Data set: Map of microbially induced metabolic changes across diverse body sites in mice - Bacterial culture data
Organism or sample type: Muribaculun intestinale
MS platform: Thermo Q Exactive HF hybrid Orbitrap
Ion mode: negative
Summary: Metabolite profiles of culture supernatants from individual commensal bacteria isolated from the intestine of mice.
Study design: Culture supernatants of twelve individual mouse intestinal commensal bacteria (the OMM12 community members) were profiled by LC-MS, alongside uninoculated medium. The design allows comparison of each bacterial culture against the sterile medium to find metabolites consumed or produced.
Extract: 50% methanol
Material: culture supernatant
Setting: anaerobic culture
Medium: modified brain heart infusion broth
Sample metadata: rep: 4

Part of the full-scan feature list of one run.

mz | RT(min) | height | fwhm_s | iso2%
201.821 | 5.49 | 2.7e5 | 4 | -
178.815 | 5.49 | 1.8e5 | 6 | -
176.817 | 5.49 | 1.4e5 | 8 | -
270.750 | 5.49 | 1.4e5 | 6 | -
222.764 | 5.49 | 1.4e5 | 4 | -
199.823 | 5.50 | 1.8e5 | 7 | -
243.061 | 5.51 | 6.1e5 | 6 | 1
277.154 | 5.52 | 2.1e5 | 4 | -
351.092 | 5.52 | 1.5e5 | 6 | -
61.988 | 5.55 | 2.3e5 | 5 | -
243.170 | 5.56 | 1.1e6 | 5 | -
256.093 | 5.56 | 3.3e5 | 5 | -
298.139 | 5.57 | 1.8e5 | 5 | -
214.082 | 5.58 | 3.8e5 | 6 | -
184.072 | 5.58 | 1.7e5 | 5 | -
91.003 | 5.59 | 4.0e5 | 19 | -
302.098 | 5.59 | 1.8e5 | 5 | 3
87.008 | 5.60 | 1.9e7 | 16 | 1
267.071 | 5.60 | 4.3e5 | 17 | -
167.020 | 5.60 | 2.2e5 | 5 | -
342.238 | 5.60 | 1.4e5 | 8 | -
197.006 | 5.61 | 1.5e6 | 15 | -
372.114 | 5.61 | 3.8e5 | 18 | -
274.948 | 5.61 | 1.5e5 | 16 | 80
212.980 | 5.61 | 1.3e5 | 14 | 7
370.160 | 5.62 | 5.1e5 | 3 | -
157.871 | 5.64 | 4.3e5 | 48 | -
126.935 | 5.64 | 2.2e5 | 4 | -
128.932 | 5.64 | 1.4e5 | 4 | -
87.023 | 5.65 | 1.4e5 | 4 | -
284.124 | 5.66 | 2.2e5 | 4 | -
263.139 | 5.68 | 1.9e5 | 3 | -
159.869 | 5.70 | 1.7e5 | 42 | -
155.873 | 5.74 | 1.3e6 | 45 | -
154.996 | 5.75 | 8.3e5 | 32 | -
181.071 | 5.75 | 2.7e5 | 17 | -
269.086 | 5.75 | 1.3e5 | 11 | -
144.967 | 5.75 | 1.3e5 | 26 | -
308.097 | 5.77 | 2.3e5 | 6 | -
305.098 | 5.77 | 1.6e5 | 6 | -
229.155 | 5.81 | 5.2e6 | 4 | 1
297.142 | 5.81 | 2.0e5 | 4 | -
339.152 | 5.81 | 1.5e5 | 4 | -
314.171 | 5.81 | 1.5e5 | 4 | -
342.165 | 5.82 | 2.0e5 | 4 | -
356.181 | 5.82 | 1.9e5 | 6 | -
291.097 | 5.83 | 6.3e5 | 4 | -
416.129 | 5.83 | 2.8e5 | 6 | -
370.160 | 5.85 | 5.2e5 | 4 | -
150.041 | 5.87 | 2.3e5 | 4 | -
328.150 | 5.88 | 8.9e5 | 4 | 1
270.108 | 5.88 | 1.4e5 | 5 | -
241.093 | 5.89 | 1.4e5 | 5 | -
232.938 | 5.91 | 2.5e5 | 35 | -
134.864 | 5.91 | 1.9e5 | 35 | -
612.286 | 5.95 | 1.5e5 | 4 | -
249.134 | 5.96 | 6.8e5 | 5 | -
441.197 | 6.00 | 2.6e5 | 4 | -
84.009 | 6.00 | 1.3e5 | 7 | -
326.207 | 6.01 | 2.0e5 | 8 | -
443.176 | 6.02 | 1.6e5 | 6 | -
277.154 | 6.05 | 1.7e5 | 7 | -
425.275 | 6.05 | 1.6e5 | 5 | -
330.103 | 6.06 | 7.8e5 | 82 | -
453.197 | 6.07 | 1.6e6 | 4 | 2
132.867 | 6.07 | 3.1e5 | 35 | -
475.179 | 6.07 | 2.0e5 | 5 | -
146.938 | 6.09 | 9.9e5 | 26 | -
91.003 | 6.09 | 4.0e5 | 26 | -
102.948 | 6.09 | 1.9e5 | 28 | -
134.865 | 6.09 | 1.4e5 | 35 | -
227.139 | 6.10 | 1.3e6 | 4 | -
356.145 | 6.11 | 2.1e5 | 4 | -
190.928 | 6.13 | 1.5e6 | 45 | -
168.066 | 6.17 | 6.8e5 | 16 | 1
306.156 | 6.18 | 1.3e5 | 4 | -
215.139 | 6.19 | 5.7e5 | 4 | -
282.083 | 6.21 | 4.7e5 | 5 | -
185.045 | 6.21 | 3.0e5 | 7 | -
185.056 | 6.21 | 2.2e5 | 5 | -
328.150 | 6.22 | 2.0e5 | 4 | -
261.126 | 6.22 | 2.0e5 | 4 | 4
350.070 | 6.22 | 1.5e5 | 5 | -
157.011 | 6.25 | 1.3e5 | 32 | -
112.963 | 6.28 | 1.3e5 | 5 | -
258.915 | 6.30 | 3.0e5 | 33 | -
113.007 | 6.33 | 1.9e5 | 5 | -
180.878 | 6.34 | 4.1e5 | 34 | -
112.963 | 6.35 | 1.8e5 | 3 | -
452.921 | 6.37 | 1.7e6 | 12 | 3
233.103 | 6.37 | 1.5e6 | 5 | 1
394.889 | 6.37 | 5.1e5 | 23 | 7
604.869 | 6.37 | 4.3e5 | 16 | -
317.950 | 6.37 | 2.7e5 | 14 | -
656.882 | 6.37 | 2.6e5 | 9 | -
354.007 | 6.37 | 2.4e5 | 6 | 43
57.975 | 6.37 | 2.0e5 | 45 | -
462.876 | 6.37 | 1.5e5 | 21 | -
588.895 | 6.38 | 6.5e5 | 9 | 4
672.856 | 6.38 | 2.3e5 | 12 | 7
489.270 | 6.39 | 1.5e5 | 7 | -
112.985 | 6.40 | 3.1e7 | 25 | 1
248.959 | 6.40 | 6.6e6 | 21 | -
316.946 | 6.40 | 4.7e6 | 19 | -
180.972 | 6.40 | 3.9e6 | 23 | 1
384.934 | 6.40 | 2.6e6 | 13 | -
520.908 | 6.40 | 1.1e6 | 9 | -
154.996 | 6.43 | 2.8e5 | 13 | -
332.920 | 6.44 | 1.1e6 | 22 | -
400.907 | 6.44 | 9.4e5 | 21 | 7
178.880 | 6.44 | 9.1e5 | 34 | -
468.894 | 6.44 | 8.4e5 | 20 | 3
536.882 | 6.44 | 6.0e5 | 19 | -
247.809 | 6.44 | 5.1e5 | 26 | -
326.902 | 6.44 | 3.4e5 | 27 | -
249.807 | 6.44 | 2.2e5 | 27 | -
112.963 | 6.44 | 1.9e5 | 2 | -
552.856 | 6.44 | 1.8e5 | 21 | 4
620.843 | 6.44 | 1.4e5 | 18 | 14
264.933 | 6.45 | 9.6e5 | 23 | 7
484.868 | 6.45 | 2.0e5 | 21 | -
113.008 | 6.46 | 1.6e5 | 3 | -
112.963 | 6.50 | 1.8e5 | 6 | -
113.007 | 6.51 | 1.8e5 | 6 | -
229.082 | 6.52 | 3.0e5 | 6 | -
128.959 | 6.55 | 1.4e6 | 32 | -
91.003 | 6.55 | 4.7e5 | 73 | -
113.007 | 6.56 | 1.8e5 | 7 | -
225.061 | 6.57 | 3.9e5 | 7 | 2
196.946 | 6.57 | 2.5e5 | 23 | -
398.090 | 6.59 | 1.9e5 | 32 | -
213.123 | 6.60 | 1.9e5 | 5 | -
348.894 | 6.60 | 1.8e5 | 22 | -
416.881 | 6.61 | 1.7e5 | 22 | 3
112.963 | 6.61 | 1.5e5 | 3 | -
157.870 | 6.63 | 2.8e5 | 13 | -
155.873 | 6.64 | 9.6e5 | 14 | -
238.931 | 6.64 | 7.5e5 | 2 | -
306.918 | 6.64 | 6.0e5 | 2 | -
157.872 | 6.64 | 4.3e5 | 13 | -
322.891 | 6.64 | 2.3e5 | 2 | -
240.928 | 6.64 | 2.3e5 | 2 | -
374.905 | 6.64 | 2.3e5 | 2 | -
254.904 | 6.64 | 1.8e5 | 2 | -
308.915 | 6.64 | 1.7e5 | 2 | -
224.802 | 6.64 | 1.6e5 | 13 | -
390.879 | 6.64 | 1.3e5 | 3 | -
159.869 | 6.64 | 1.3e5 | 8 | -
180.899 | 6.65 | 2.2e5 | 19 | -
172.867 | 6.65 | 1.3e5 | 16 | -
255.821 | 6.66 | 1.1e6 | 3 | -
257.818 | 6.66 | 1.0e6 | 4 | -
259.815 | 6.66 | 3.2e5 | 3 | -
118.930 | 6.66 | 2.5e5 | 16 | -
205.839 | 6.66 | 2.4e5 | 7 | -
197.807 | 6.67 | 5.8e6 | 6 | 48
195.810 | 6.67 | 4.7e6 | 6 | -
201.801 | 6.67 | 6.0e5 | 5 | -
193.815 | 6.67 | 2.7e5 | 5 | -
324.761 | 6.68 | 2.0e5 | 9 | -
224.818 | 6.69 | 1.7e5 | 8 | -
400.690 | 6.69 | 1.5e5 | 8 | -
386.713 | 6.69 | 1.4e5 | 10 | -
92.928 | 6.70 | 1.7e7 | 12 | -
152.883 | 6.70 | 1.5e6 | 10 | -
268.800 | 6.70 | 1.5e6 | 10 | -
150.886 | 6.70 | 1.5e6 | 10 | -
270.797 | 6.70 | 9.3e5 | 10 | -
266.803 | 6.70 | 9.0e5 | 10 | -
210.841 | 6.70 | 8.2e5 | 10 | -
208.844 | 6.70 | 6.4e5 | 10 | -
284.773 | 6.70 | 6.3e5 | 9 | -
154.880 | 6.70 | 4.7e5 | 10 | -
286.771 | 6.70 | 4.3e5 | 8 | -
212.838 | 6.70 | 4.0e5 | 10 | -
326.758 | 6.70 | 4.0e5 | 9 | -
282.776 | 6.70 | 3.9e5 | 9 | -
328.755 | 6.70 | 3.0e5 | 9 | -
272.794 | 6.70 | 2.8e5 | 10 | -
320.074 | 6.70 | 2.7e5 | 15 | -
342.732 | 6.70 | 2.5e5 | 8 | -
226.815 | 6.70 | 2.5e5 | 8 | -
166.860 | 6.70 | 2.4e5 | 8 | -
168.857 | 6.70 | 2.3e5 | 8 | -
344.729 | 6.70 | 1.8e5 | 8 | -
384.716 | 6.70 | 1.4e5 | 10 | -
402.687 | 6.70 | 1.3e5 | 8 | -
288.768 | 6.70 | 1.3e5 | 8 | -
160.841 | 6.71 | 1.6e7 | 9 | -
162.838 | 6.71 | 1.5e7 | 9 | 32
94.925 | 6.71 | 1.1e7 | 11 | -
96.922 | 6.71 | 1.9e6 | 11 | -
108.901 | 6.71 | 1.2e6 | 9 | -
158.846 | 6.71 | 9.9e5 | 9 | -
110.899 | 6.71 | 8.1e5 | 10 | -
132.867 | 6.71 | 6.1e5 | 9 | -
166.832 | 6.71 | 5.2e5 | 8 | -
161.842 | 6.71 | 3.7e5 | 8 | -
134.864 | 6.71 | 3.4e5 | 7 | -
215.032 | 6.71 | 2.3e5 | 14 | 30
134.865 | 6.71 | 2.3e5 | 9 | -
136.862 | 6.71 | 1.4e5 | 7 | -
164.071 | 6.75 | 1.5e6 | 6 | -
232.058 | 6.75 | 2.4e5 | 6 | -
229.118 | 6.76 | 1.4e5 | 4 | -
269.080 | 6.77 | 5.7e5 | 5 | 31
233.103 | 6.78 | 4.6e5 | 6 | -
201.124 | 6.80 | 3.8e5 | 5 | -
220.870 | 6.80 | 2.2e5 | 15 | -
257.077 | 6.81 | 7.7e5 | 4 | 3
278.828 | 6.81 | 2.4e5 | 12 | -
218.873 | 6.81 | 2.1e5 | 15 | -
276.831 | 6.81 | 2.0e5 | 15 | -
102.956 | 6.82 | 4.7e6 | 19 | 33
160.915 | 6.82 | 1.9e5 | 16 | -
280.825 | 6.82 | 1.3e5 | 12 | -
130.087 | 6.83 | 2.3e6 | 13 | -
170.870 | 6.83 | 1.8e5 | 15 | -
126.880 | 6.83 | 1.5e5 | 10 | -
383.228 | 6.86 | 4.3e5 | 5 | -
288.857 | 6.86 | 1.8e5 | 10 | -
286.860 | 6.86 | 1.8e5 | 10 | -
225.061 | 6.86 | 1.5e5 | 10 | -
228.902 | 6.87 | 3.1e5 | 10 | 64
296.889 | 6.87 | 2.7e5 | 9 | 59
168.066 | 6.90 | 3.2e5 | 24 | -
170.943 | 6.91 | 3.5e5 | 12 | -
238.931 | 6.92 | 6.7e5 | 10 | 31
306.918 | 6.92 | 5.1e5 | 8 | 30
528.280 | 6.92 | 3.5e5 | 9 | 3
374.905 | 6.92 | 2.1e5 | 7 | 33
322.892 | 6.92 | 1.4e5 | 7 | -
198.074 | 6.94 | 5.2e5 | 10 | -
276.016 | 6.94 | 1.7e5 | 6 | -
264.933 | 6.97 | 3.9e5 | 18 | 8
332.920 | 6.97 | 3.9e5 | 16 | 6
248.959 | 6.98 | 2.4e6 | 17 | 1
180.972 | 6.98 | 1.8e6 | 19 | 1
316.946 | 6.98 | 1.4e6 | 13 | 2
384.934 | 6.98 | 5.9e5 | 13 | 2
201.124 | 6.98 | 3.5e5 | 36 | -
452.921 | 6.98 | 3.1e5 | 11 | 3
400.907 | 6.98 | 2.1e5 | 13 | 8
468.895 | 6.98 | 1.6e5 | 12 | 7
520.908 | 6.98 | 1.3e5 | 11 | -
112.985 | 6.99 | 1.9e7 | 27 | 1
124.007 | 6.99 | 5.4e5 | 5 | 4
191.994 | 6.99 | 1.4e5 | 5 | -
475.030 | 7.03 | 1.3e5 | 5 | -
271.069 | 7.04 | 1.7e6 | 5 | 1
203.082 | 7.04 | 1.1e6 | 4 | -
339.056 | 7.04 | 7.7e5 | 5 | 1
407.043 | 7.04 | 2.7e5 | 5 | -
287.043 | 7.04 | 2.0e5 | 4 | 9
355.030 | 7.04 | 1.4e5 | 4 | 6
57.975 | 7.06 | 1.7e5 | 31 | -
258.915 | 7.08 | 1.8e5 | 29 | -
326.902 | 7.08 | 1.4e5 | 25 | -
207.088 | 7.09 | 3.0e5 | 7 | -
216.030 | 7.12 | 1.7e6 | 5 | 4
252.145 | 7.12 | 5.2e5 | 5 | -
284.017 | 7.12 | 4.0e5 | 5 | 5
352.004 | 7.12 | 2.0e5 | 6 | 5
148.043 | 7.13 | 2.0e6 | 6 | 4
298.151 | 7.13 | 1.6e5 | 5 | -
398.090 | 7.16 | 2.6e5 | 49 | -
247.809 | 7.22 | 1.4e5 | 13 | -
157.871 | 7.24 | 2.5e5 | 13 | -
215.066 | 7.26 | 8.6e5 | 7 | 1
283.053 | 7.26 | 2.2e5 | 6 | -
178.880 | 7.26 | 2.2e5 | 13 | 45
190.928 | 7.27 | 8.0e5 | 41 | 5
155.873 | 7.27 | 6.5e5 | 16 | -
157.871 | 7.27 | 1.8e5 | 13 | -
499.202 | 7.28 | 1.6e5 | 6 | -
146.938 | 7.31 | 5.1e5 | 42 | -
243.061 | 7.32 | 3.8e5 | 6 | 1
286.176 | 7.33 | 2.1e5 | 6 | -
231.134 | 7.37 | 2.3e5 | 8 | -
184.058 | 7.39 | 4.1e5 | 7 | -
235.108 | 7.39 | 1.9e5 | 5 | -
262.001 | 7.39 | 1.7e5 | 6 | 5
91.003 | 7.40 | 4.2e5 | 9 | -
180.066 | 7.42 | 1.6e6 | 5 | -
248.053 | 7.42 | 1.3e6 | 5 | 1
116.071 | 7.42 | 9.7e5 | 7 | -
126.904 | 7.42 | 3.9e5 | 38 | -
316.040 | 7.42 | 2.8e5 | 4 | -
264.027 | 7.42 | 2.0e5 | 5 | 8
57.975 | 7.42 | 1.7e5 | 6 | -
383.121 | 7.42 | 1.2e5 | 3 | -
387.113 | 7.43 | 3.6e5 | 8 | 2
330.202 | 7.47 | 2.3e5 | 9 | 1
252.145 | 7.49 | 4.0e5 | 5 | -
298.151 | 7.49 | 2.7e5 | 5 | -
162.076 | 7.49 | 1.9e5 | 5 | -
132.867 | 7.53 | 1.6e5 | 24 | -
305.017 | 7.54 | 2.3e5 | 3 | -
331.107 | 7.54 | 1.6e5 | 32 | -
91.003 | 7.56 | 4.4e5 | 13 | -
330.103 | 7.58 | 1.5e6 | 68 | -
178.880 | 7.58 | 1.7e5 | 11 | 45
248.959 | 7.63 | 4.5e5 | 13 | 2
316.946 | 7.64 | 2.2e5 | 11 | 2
560.273 | 7.66 | 3.1e5 | 5 | 4
187.108 | 7.72 | 1.2e6 | 5 | 1
255.095 | 7.72 | 2.3e5 | 5 | -
291.145 | 7.75 | 1.4e5 | 4 | -
221.092 | 7.76 | 2.1e5 | 5 | -
231.134 | 7.77 | 8.8e5 | 7 | 1
273.156 | 7.77 | 5.7e5 | 5 | 1
319.161 | 7.77 | 3.0e5 | 4 | -
244.129 | 7.77 | 1.9e5 | 4 | -
489.233 | 7.82 | 1.7e5 | 5 | -
217.118 | 7.83 | 8.2e5 | 8 | 1
473.205 | 7.83 | 6.5e5 | 5 | 4
91.003 | 7.83 | 4.5e5 | 9 | -
344.181 | 7.83 | 2.0e5 | 4 | -
187.108 | 7.85 | 2.2e6 | 4 | 1
219.080 | 7.85 | 4.6e5 | 4 | 4
255.095 | 7.85 | 2.4e5 | 4 | -
316.186 | 7.85 | 1.7e5 | 5 | -
259.129 | 7.91 | 5.0e5 | 4 | -
256.093 | 7.95 | 3.3e5 | 5 | -
270.145 | 7.96 | 2.2e5 | 4 | -
132.867 | 7.96 | 1.9e5 | 14 | -
258.145 | 7.96 | 1.6e5 | 4 | -
224.802 | 7.96 | 1.3e5 | 17 | -
302.171 | 7.96 | 1.3e5 | 4 | -
251.103 | 7.97 | 1.3e5 | 5 | -
173.092 | 8.00 | 1.1e6 | 3 | -
241.080 | 8.00 | 1.5e5 | 3 | 6
332.181 | 8.01 | 2.6e5 | 4 | -
118.050 | 8.03 | 3.5e6 | 4 | 1
186.038 | 8.03 | 8.2e5 | 4 | 1
460.165 | 8.03 | 6.9e5 | 4 | 2
301.150 | 8.03 | 3.5e5 | 3 | -
288.155 | 8.03 | 2.0e5 | 4 | -
728.342 | 8.03 | 2.0e5 | 4 | 7
330.165 | 8.03 | 1.8e5 | 4 | -
74.024 | 8.03 | 1.5e5 | 4 | -
387.113 | 8.05 | 6.0e6 | 4 | 2
259.129 | 8.05 | 1.9e6 | 4 | 1
203.103 | 8.05 | 6.9e5 | 3 | -
147.066 | 8.05 | 6.5e5 | 31 | 1
91.003 | 8.05 | 4.3e5 | 15 | -
455.100 | 8.05 | 2.8e5 | 4 | 2
88.040 | 8.05 | 2.6e5 | 4 | -
650.386 | 8.06 | 5.9e5 | 4 | 5
217.118 | 8.07 | 2.0e6 | 5 | -
285.105 | 8.07 | 1.6e5 | 6 | -
440.249 | 8.08 | 2.0e5 | 3 | -
235.075 | 8.08 | 1.9e5 | 4 | -
342.165 | 8.10 | 1.8e5 | 3 | -
185.092 | 8.10 | 1.3e5 | 4 | -
245.113 | 8.11 | 8.6e5 | 4 | -
173.092 | 8.11 | 5.6e5 | 3 | -
318.165 | 8.11 | 4.8e5 | 3 | -
666.344 | 8.11 | 1.5e5 | 4 | -
369.213 | 8.11 | 1.4e5 | 3 | -
316.150 | 8.11 | 1.3e5 | 5 | -
506.234 | 8.12 | 6.3e5 | 2 | -
583.307 | 8.12 | 1.5e5 | 4 | -
576.232 | 8.13 | 2.8e5 | 4 | -
88.040 | 8.13 | 2.8e5 | 3 | -
130.062 | 8.13 | 1.9e5 | 2 | -
258.145 | 8.15 | 1.1e6 | 5 | 1
682.375 | 8.15 | 1.9e5 | 3 | -
244.129 | 8.16 | 1.2e6 | 5 | 1
274.140 | 8.17 | 1.6e5 | 6 | -
104.035 | 8.18 | 3.6e6 | 4 | 1
172.022 | 8.18 | 5.5e5 | 4 | -
231.059 | 8.18 | 4.7e5 | 2 | -
74.024 | 8.18 | 2.0e5 | 3 | -
131.046 | 8.20 | 1.3e6 | 4 | -
245.113 | 8.20 | 5.5e5 | 3 | -
342.165 | 8.20 | 1.5e5 | 3 | -
199.033 | 8.20 | 1.3e5 | 5 | -
159.077 | 8.21 | 5.6e5 | 2 | -
145.061 | 8.21 | 3.2e5 | 3 | -
304.150 | 8.21 | 2.8e5 | 4 | -
231.098 | 8.21 | 2.0e5 | 3 | -
315.166 | 8.21 | 1.3e5 | 5 | -
203.103 | 8.22 | 9.7e5 | 3 | -
91.003 | 8.22 | 4.0e5 | 7 | -
426.234 | 8.22 | 2.8e5 | 5 | -
215.103 | 8.22 | 1.7e5 | 3 | -
301.150 | 8.23 | 4.2e5 | 3 | -
288.155 | 8.23 | 1.4e5 | 3 | -
574.333 | 8.25 | 3.3e5 | 5 | 4
672.334 | 8.26 | 2.4e5 | 5 | 5
655.256 | 8.26 | 1.5e5 | 3 | -
91.003 | 8.27 | 4.2e5 | 30 | -
260.124 | 8.29 | 5.5e5 | 3 | -
244.129 | 8.29 | 1.7e5 | 3 | -
230.114 | 8.29 | 1.7e5 | 3 | -
626.295 | 8.30 | 4.4e5 | 2 | -
442.229 | 8.30 | 2.2e5 | 5 | -
164.038 | 8.30 | 1.8e5 | 3 | -
189.087 | 8.31 | 1.3e6 | 3 | -
